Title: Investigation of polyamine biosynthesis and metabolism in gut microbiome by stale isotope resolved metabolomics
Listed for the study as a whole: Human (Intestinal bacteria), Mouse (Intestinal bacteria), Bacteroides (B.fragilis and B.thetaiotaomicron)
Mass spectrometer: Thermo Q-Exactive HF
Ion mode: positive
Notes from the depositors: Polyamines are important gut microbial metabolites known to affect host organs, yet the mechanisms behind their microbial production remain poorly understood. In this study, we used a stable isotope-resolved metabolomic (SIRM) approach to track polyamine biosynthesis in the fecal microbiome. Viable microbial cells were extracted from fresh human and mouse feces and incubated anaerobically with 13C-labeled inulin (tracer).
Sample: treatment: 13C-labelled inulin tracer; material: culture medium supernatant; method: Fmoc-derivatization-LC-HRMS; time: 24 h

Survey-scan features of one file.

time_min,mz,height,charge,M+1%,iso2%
0.57,141.9585,2.1e6,-,-,-
0.57,116.9720,1.9e6,-,-,-
0.57,140.9614,1.1e6,-,-,-
0.57,138.9799,9.0e5,-,-,-
0.57,161.9694,7.9e5,-,-,-
0.57,182.9616,7.5e5,-,-,-
0.57,139.9877,7.4e5,-,-,-
0.57,145.9543,7.2e5,-,-,-
0.57,154.9667,7.1e5,-,-,-
0.57,133.9745,7.1e5,-,-,-
0.57,200.9721,6.4e5,-,-,-
0.57,125.9642,6.4e5,-,-,-
0.57,159.9689,5.4e5,-,-,-
0.57,223.9880,4.9e5,-,-,-
0.57,135.1167,1.9e6,-,-,-
0.57,130.0079,1.7e6,-,-,-
0.57,136.0214,1.5e6,-,-,-
0.57,106.9922,1.3e6,-,-,-
0.58,301.0579,8.0e5,-,-,-
0.58,225.0600,6.9e5,-,-,-
0.58,103.0756,4.9e5,-,-,-
0.58,176.0132,4.9e5,-,-,-
0.58,117.0911,4.7e5,-,-,-
0.58,91.0394,2.2e6,1,4,5
0.58,137.1323,1.0e6,1,13,-
0.58,271.2627,6.2e5,-,-,-
0.58,167.0552,4.6e5,-,-,-
0.59,101.0964,2.0e6,-,-,-
0.59,120.0236,7.3e5,-,-,-
0.59,148.9768,6.2e5,-,-,-
0.59,75.0267,5.0e5,-,-,-
0.60,279.1587,3.0e6,-,-,-
0.60,79.0548,3.0e6,-,-,-
0.60,116.0527,2.7e6,-,-,-
0.60,129.1274,1.3e6,-,-,-
0.60,85.0653,1.2e6,-,-,-
0.60,83.0860,1.1e6,-,-,-
0.60,224.0626,9.4e5,1,8,-
0.60,87.0445,8.3e5,-,-,-
0.60,225.0425,7.2e5,-,-,-
